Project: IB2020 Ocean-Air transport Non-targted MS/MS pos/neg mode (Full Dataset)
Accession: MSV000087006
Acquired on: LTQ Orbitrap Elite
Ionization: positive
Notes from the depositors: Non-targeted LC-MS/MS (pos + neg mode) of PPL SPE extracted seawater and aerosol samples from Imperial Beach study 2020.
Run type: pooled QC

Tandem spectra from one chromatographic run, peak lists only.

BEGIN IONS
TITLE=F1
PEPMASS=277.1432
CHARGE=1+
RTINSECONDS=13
277.1395 999
193.0488 398
259.1309 371
231.1367 360
217.1216 332
259.1685 241
135.1161 233
231.1003 229
259.2042 215
149.1314 195
231.1723 190
121.1007 186
137.0591 170
147.1161 168
END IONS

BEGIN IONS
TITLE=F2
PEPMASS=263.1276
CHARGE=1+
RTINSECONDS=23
245.1153 999
203.1056 888
217.1211 814
245.1519 620
203.1420 493
179.0329 416
203.0693 366
189.0900 341
217.1570 323
189.1269 298
217.0837 276
245.2250 275
147.1160 267
121.1005 265
END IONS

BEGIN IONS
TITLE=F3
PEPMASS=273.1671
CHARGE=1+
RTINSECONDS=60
273.1636 999
255.1730 155
255.1369 90
227.1779 42
241.1228 24
213.1252 18
227.1415 14
213.0896 13
199.1100 11
213.1623 11
255.0986 11
245.1879 10
255.2104 10
159.1154 10
END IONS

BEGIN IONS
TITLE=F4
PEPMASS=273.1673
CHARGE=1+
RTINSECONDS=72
273.1635 999
255.1732 160
255.1372 88
227.1785 40
241.1228 20
227.1427 19
213.1260 18
213.0890 16
199.1115 13
255.2110 11
245.1902 11
185.1327 10
171.1161 10
245.1543 10
END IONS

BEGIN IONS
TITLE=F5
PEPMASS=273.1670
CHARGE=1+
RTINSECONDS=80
273.1636 999
255.1733 141
255.1374 79
227.1783 32
241.1221 23
213.1260 21
227.1410 14
199.1101 13
255.2098 11
185.1309 9
245.1510 8
199.1469 8
213.1609 8
213.0898 8
END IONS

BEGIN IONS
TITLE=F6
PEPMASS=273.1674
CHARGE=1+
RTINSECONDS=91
273.1638 999
255.1736 134
255.1376 88
227.1781 35
213.1266 25
241.1233 20
227.1423 16
213.0905 14
255.2106 10
199.1480 9
213.1633 9
175.1105 9
255.0992 9
245.1159 8
END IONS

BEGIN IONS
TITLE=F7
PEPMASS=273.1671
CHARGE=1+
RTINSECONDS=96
273.1640 999
255.1736 160
255.1372 85
227.1786 41
241.1232 27
213.1278 12
227.1441 12
245.1908 10
199.1127 10
255.1021 9
231.1377 9
145.1010 9
213.1642 9
255.2122 8
END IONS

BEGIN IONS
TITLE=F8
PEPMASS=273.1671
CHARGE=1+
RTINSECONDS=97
273.1640 999
255.1736 151
255.1378 75
227.1788 46
241.1228 20
213.1274 19
227.1412 15
213.0896 13
255.2098 12
213.1626 12
185.1302 11
199.1466 9
231.0994 8
203.1048 8
END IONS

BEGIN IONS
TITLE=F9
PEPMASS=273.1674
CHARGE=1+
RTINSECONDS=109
273.1638 999
255.1735 127
255.1370 74
227.1783 38
241.1243 17
213.1277 14
227.1439 14
213.0909 12
245.1534 11
199.1119 11
245.1171 11
199.1486 9
175.1116 8
255.2117 7
END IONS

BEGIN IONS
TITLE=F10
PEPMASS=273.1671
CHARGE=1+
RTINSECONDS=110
273.1639 999
255.1735 146
255.1373 80
227.1785 42
213.1269 23
241.1214 16
227.1438 14
199.1118 12
255.1016 12
245.1904 11
245.1550 11
213.1645 10
213.0908 8
245.1177 8
END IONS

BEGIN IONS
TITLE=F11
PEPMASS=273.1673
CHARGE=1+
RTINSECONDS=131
273.1641 999
255.1737 120
255.1377 76
227.1789 38
213.1281 14
241.1242 14
227.1429 11
185.1324 11
213.0912 9
199.1125 9
199.1483 8
231.1383 8
245.1548 7
199.0753 7
END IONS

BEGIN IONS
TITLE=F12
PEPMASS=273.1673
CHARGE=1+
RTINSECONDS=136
273.1639 999
255.1730 110
255.1369 71
227.1780 29
241.1220 18
213.1275 18
227.1425 9
227.1060 9
213.0904 8
255.1000 8
213.1629 7
199.1108 7
245.1889 7
245.1540 7
END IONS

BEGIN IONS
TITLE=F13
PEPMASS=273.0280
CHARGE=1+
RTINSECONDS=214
156.0109 999
158.0063 901
108.0439 235
273.0269 216
157.0146 74
116.0272 34
118.0230 33
174.0213 21
68.0491 21
END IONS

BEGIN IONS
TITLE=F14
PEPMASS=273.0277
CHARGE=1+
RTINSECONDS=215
156.0109 999
158.0063 890
108.0439 212
273.0269 189
157.0144 80
255.1734 32
116.0271 24
118.0230 23
255.1374 22
END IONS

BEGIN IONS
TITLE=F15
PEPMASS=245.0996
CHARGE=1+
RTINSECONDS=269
245.0986 999
217.1210 21
227.1421 21
227.1058 20
203.1055 18
199.1102 17
185.0947 17
185.1323 14
217.1590 13
213.0932 11
171.1165 9
199.1484 9
227.1799 9
133.1001 7
END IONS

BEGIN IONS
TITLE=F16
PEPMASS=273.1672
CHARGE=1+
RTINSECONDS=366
273.1649 999
255.1735 52
255.1369 27
227.1783 12
241.1230 10
245.1542 6
213.0928 5
END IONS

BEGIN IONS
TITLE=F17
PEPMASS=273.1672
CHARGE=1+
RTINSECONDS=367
273.1650 999
255.1734 56
255.1373 29
227.1776 11
241.1240 7
227.1423 6
END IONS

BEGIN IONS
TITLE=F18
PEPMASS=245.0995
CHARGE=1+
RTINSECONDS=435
245.0987 999
227.1054 20
227.1440 14
185.0965 13
203.1069 13
199.1127 12
217.1234 10
217.1585 9
189.0917 8
185.1332 8
175.1123 6
199.1478 6
203.1422 6
171.1171 6
END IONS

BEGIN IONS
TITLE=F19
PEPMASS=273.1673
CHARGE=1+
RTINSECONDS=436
273.1649 999
255.1732 59
255.1369 24
227.1775 10
213.1272 8
241.1234 8
END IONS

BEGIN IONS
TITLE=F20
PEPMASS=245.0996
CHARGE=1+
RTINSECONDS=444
245.0986 999
227.1420 20
227.1060 14
217.1233 14
203.1070 14
185.0965 12
185.1326 10
199.1127 9
199.1483 8
171.1172 8
217.1595 8
189.0923 6
119.0858 6
END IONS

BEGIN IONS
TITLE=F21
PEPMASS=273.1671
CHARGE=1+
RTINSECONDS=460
273.1649 999
255.1730 57
255.1373 22
227.1784 11
213.1273 8
241.1241 7
END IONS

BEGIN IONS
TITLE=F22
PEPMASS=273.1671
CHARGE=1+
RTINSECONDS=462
273.1647 999
255.1729 49
255.1372 26
227.1780 11
213.1269 7
241.1226 7
159.1151 6
227.1416 5
213.1624 5
END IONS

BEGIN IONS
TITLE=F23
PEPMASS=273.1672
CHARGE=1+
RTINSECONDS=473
273.1649 999
255.1732 46
255.1369 27
227.1794 11
241.1239 8
213.1282 6
END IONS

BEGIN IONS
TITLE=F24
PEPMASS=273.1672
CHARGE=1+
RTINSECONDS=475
273.1648 999
255.1733 49
255.1375 20
241.1223 8
227.1776 7
213.1263 6
157.0999 5
END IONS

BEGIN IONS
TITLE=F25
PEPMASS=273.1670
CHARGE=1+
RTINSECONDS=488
273.1646 999
255.1732 51
255.1370 20
227.1785 10
213.1278 8
241.1241 7
245.1904 6
171.1167 5
199.1127 5
END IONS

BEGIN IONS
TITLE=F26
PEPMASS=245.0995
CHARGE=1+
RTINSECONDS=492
245.0984 999
227.1052 22
217.1203 16
227.1435 15
185.1322 14
185.0967 13
217.1592 12
199.1121 11
203.1069 10
171.1166 10
199.1485 9
213.0933 9
175.1108 8
157.1014 7
END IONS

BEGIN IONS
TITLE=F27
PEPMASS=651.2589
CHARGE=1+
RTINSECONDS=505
337.1229 999
336.1197 699
338.1255 681
268.0867 32
END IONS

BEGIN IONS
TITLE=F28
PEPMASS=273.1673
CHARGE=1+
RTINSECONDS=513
273.1650 999
255.1735 55
255.1376 23
227.1798 10
241.1225 9
213.1264 6
227.1424 5
END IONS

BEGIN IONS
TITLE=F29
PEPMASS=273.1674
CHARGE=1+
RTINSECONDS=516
273.1649 999
255.1735 61
255.1375 27
227.1779 11
241.1215 10
213.1277 9
END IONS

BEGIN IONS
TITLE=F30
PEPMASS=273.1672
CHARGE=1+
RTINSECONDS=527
273.1646 999
255.1733 57
255.1371 26
227.1786 11
213.1275 8
241.1234 6
199.1121 5
227.1437 5
END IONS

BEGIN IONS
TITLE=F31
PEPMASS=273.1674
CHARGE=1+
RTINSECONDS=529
273.1647 999
255.1731 68
255.1373 25
227.1777 12
213.1273 7
245.1550 6
227.1429 6
227.1067 6
161.0960 6
245.1178 6
213.0907 5
241.1234 5
END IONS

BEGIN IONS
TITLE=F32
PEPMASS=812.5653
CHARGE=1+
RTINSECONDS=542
552.5336 999
326.3043 267
308.2926 124
266.2836 92
695.8466 81
461.1670 56
178.0460 54
526.2675 54
212.7605 54
790.3597 53
581.8192 52
121.0511 51
224.8944 51
289.0045 50
END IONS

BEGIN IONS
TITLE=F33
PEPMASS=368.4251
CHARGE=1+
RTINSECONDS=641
368.4237 999
368.1057 11
368.3410 7
368.3543 5
END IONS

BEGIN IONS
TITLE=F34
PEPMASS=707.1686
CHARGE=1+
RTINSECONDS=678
707.1666 999
423.1939 90
519.3599 76
167.9786 67
185.9892 56
533.3752 52
250.7341 38
211.0917 35
622.4059 30
284.2628 29
241.2563 29
566.5411 28
618.4086 28
490.4866 28
END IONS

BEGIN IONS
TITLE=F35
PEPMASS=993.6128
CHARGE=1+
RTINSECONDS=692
993.6021 999
535.3185 160
481.2749 145
812.6434 65
114.0723 58
547.3702 56
928.3156 55
439.7156 54
427.5234 53
148.1313 52
96.8714 52
131.0578 50
55.9337 45
54.0681 45
END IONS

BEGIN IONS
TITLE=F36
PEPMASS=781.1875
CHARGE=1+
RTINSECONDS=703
781.1833 999
157.9430 25
498.8294 24
185.0200 23
370.8694 23
183.1172 22
281.9711 21
651.9391 21
286.0558 21
218.0571 21
101.9493 20
149.1085 20
116.9250 19
103.8613 19
END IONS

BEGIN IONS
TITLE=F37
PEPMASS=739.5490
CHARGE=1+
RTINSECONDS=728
739.5450 999
164.0077 181
120.9656 119
576.5062 36
427.2782 31
598.4876 30
335.2534 27
575.5018 27
597.4796 25
599.4922 22
577.5016 17
311.2933 13
428.2808 11
165.0104 10
END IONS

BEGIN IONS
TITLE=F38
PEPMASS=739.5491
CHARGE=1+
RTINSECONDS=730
739.5438 999
164.0074 138
120.9653 79
427.2799 32
335.2540 25
597.4830 23
576.4988 22
577.5091 21
575.5019 21
598.4866 20
599.4832 15
145.9962 8
311.2940 8
336.2584 8
END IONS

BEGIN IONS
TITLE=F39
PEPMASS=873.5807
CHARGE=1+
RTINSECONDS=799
594.2747 999
595.2795 670
534.2552 580
593.2700 537
535.2582 486
533.2524 217
592.2640 94
66.0306 49
65.9187 26
351.2500 23
END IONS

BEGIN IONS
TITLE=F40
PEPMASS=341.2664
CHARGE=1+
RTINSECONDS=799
341.2645 999
341.0922 217
341.2344 62
340.0848 20
341.2984 17
341.3160 16
341.1866 13
341.3391 11
341.1579 11
341.3858 8
END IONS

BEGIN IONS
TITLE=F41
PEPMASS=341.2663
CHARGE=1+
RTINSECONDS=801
341.2646 999
341.0923 251
341.2315 55
340.0845 19
341.1895 14
341.1982 13
341.1590 12
341.3938 9
341.3398 9
341.3253 8
340.3932 7
END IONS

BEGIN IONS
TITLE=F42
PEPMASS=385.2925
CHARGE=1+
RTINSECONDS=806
385.2909 999
385.1430 484
385.2186 21
384.1334 20
END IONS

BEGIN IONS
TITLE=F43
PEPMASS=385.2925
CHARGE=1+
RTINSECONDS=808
385.2908 999
385.1429 363
385.2581 34
385.2183 20
384.1334 16
385.1981 7
END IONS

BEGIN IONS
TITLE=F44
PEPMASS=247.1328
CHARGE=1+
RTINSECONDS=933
247.1300 999
229.1212 205
201.1265 130
187.1471 130
187.1106 122
229.0852 117
201.0894 104
173.1320 94
187.0743 92
173.0953 90
219.1363 82
229.1564 80
219.1001 72
215.1061 69
END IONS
